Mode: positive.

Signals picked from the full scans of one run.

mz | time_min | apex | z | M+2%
330.066 | 1.72 | 5.8e1 | - | -
148.057 | 1.72 | 8.1e0 | - | -
186.964 | 1.73 | 1.5e1 | - | -
129.025 | 1.73 | 7.7e0 | - | -
158.966 | 1.75 | 5.5e1 | - | -
117.932 | 1.75 | 1.1e1 | - | -
135.945 | 1.77 | 1.1e1 | - | -
310.133 | 1.80 | 9.1e0 | - | -
322.094 | 1.81 | 2.7e1 | - | -
185.006 | 1.81 | 1.7e1 | - | -
155.006 | 1.82 | 1.8e1 | - | -
643.170 | 1.84 | 1.2e1 | - | -
139.011 | 1.84 | 1.1e1 | - | -
186.952 | 1.84 | 9.8e0 | - | -
119.052 | 1.86 | 3.7e1 | - | -
594.170 | 1.86 | 1.0e1 | - | -
115.967 | 1.86 | 8.1e0 | - | -
166.061 | 1.87 | 4.3e1 | - | -
666.080 | 1.87 | 3.8e1 | - | -
538.134 | 1.88 | 4.1e1 | - | -
275.571 | 1.88 | 2.6e1 | - | -
299.069 | 1.88 | 1.3e1 | - | -
230.992 | 1.88 | 1.2e1 | - | -
219.138 | 1.89 | 2.0e1 | - | -
113.968 | 1.89 | 4.5e1 | - | -
328.149 | 1.89 | 1.4e1 | - | -
139.969 | 1.90 | 8.1e0 | - | -
219.054 | 1.91 | 1.6e1 | - | -
114.973 | 1.91 | 1.2e1 | - | -
142.049 | 1.91 | 9.4e0 | - | -
636.103 | 1.94 | 1.5e1 | - | -
115.970 | 1.94 | 9.1e0 | - | -
158.003 | 1.95 | 9.1e0 | - | -
260.163 | 1.96 | 3.6e1 | - | -
155.004 | 1.98 | 1.3e1 | - | -
186.966 | 2.00 | 1.4e1 | - | -
111.027 | 2.00 | 1.2e1 | - | -
111.022 | 2.00 | 1.2e1 | - | -
288.207 | 2.03 | 1.5e1 | - | -
364.074 | 2.03 | 1.0e1 | - | -
116.074 | 2.04 | 2.2e1 | - | -
143.958 | 2.07 | 1.6e1 | - | -
102.094 | 2.08 | 2.2e1 | - | -
145.930 | 2.08 | 1.3e1 | - | -
112.962 | 2.10 | 1.4e1 | - | -
111.020 | 2.10 | 1.3e1 | - | -
246.143 | 2.11 | 1.1e1 | - | -
111.025 | 2.17 | 1.8e1 | - | -
130.969 | 2.18 | 3.4e1 | - | -
117.939 | 2.18 | 1.2e1 | - | -
114.977 | 2.21 | 1.0e1 | - | -
115.967 | 2.22 | 1.3e1 | - | -
112.957 | 2.22 | 1.0e1 | - | -
128.951 | 2.23 | 3.0e1 | - | -
130.966 | 2.24 | 2.8e1 | - | -
306.052 | 2.25 | 1.7e1 | - | -
137.062 | 2.25 | 8.7e0 | - | -
159.965 | 2.25 | 8.1e0 | - | -
102.090 | 2.27 | 1.7e1 | - | -
160.083 | 2.27 | 1.2e1 | - | -
139.026 | 2.27 | 1.1e1 | - | -
538.141 | 2.29 | 1.3e1 | - | -
111.020 | 2.33 | 1.5e1 | - | -
112.960 | 2.34 | 1.4e1 | - | -
145.932 | 2.34 | 1.3e1 | - | -
114.971 | 2.35 | 1.5e1 | - | -
156.964 | 2.36 | 8.9e0 | - | -
143.963 | 2.41 | 1.0e1 | - | -
112.957 | 2.41 | 1.0e1 | - | -
162.028 | 2.41 | 9.1e0 | - | -
328.203 | 2.42 | 1.8e1 | - | -
111.979 | 2.42 | 1.1e1 | - | -
121.088 | 2.43 | 1.4e1 | - | -
139.027 | 2.44 | 9.1e0 | - | -
111.020 | 2.46 | 1.9e1 | - | -
112.016 | 2.46 | 7.1e0 | - | -
141.961 | 2.48 | 5.4e1 | - | -
130.967 | 2.49 | 3.7e1 | - | -
158.011 | 2.49 | 1.7e1 | - | -
114.968 | 2.49 | 1.6e1 | - | -
117.938 | 2.49 | 1.1e1 | - | -
156.968 | 2.49 | 9.1e0 | - | -
116.072 | 2.50 | 1.7e1 | - | -
131.050 | 2.55 | 4.7e1 | - | -
149.060 | 2.55 | 3.4e1 | - | -
149.077 | 2.55 | 9.1e0 | - | -
112.954 | 2.57 | 1.0e1 | - | -
112.961 | 2.59 | 1.2e1 | - | -
115.962 | 2.59 | 9.4e0 | - | -
344.095 | 2.60 | 1.9e1 | - | -
117.932 | 2.60 | 8.1e0 | - | -
745.356 | 2.60 | 7.8e0 | - | -
452.191 | 2.60 | 1.5e1 | - | -
114.968 | 2.60 | 1.2e1 | - | -
100.512 | 2.60 | 9.1e0 | - | -
398.152 | 2.62 | 8.1e0 | - | -
112.022 | 2.62 | 7.9e0 | - | -
130.970 | 2.64 | 4.5e1 | - | -
422.163 | 2.64 | 2.3e1 | - | -
384.125 | 2.65 | 4.2e1 | - | -
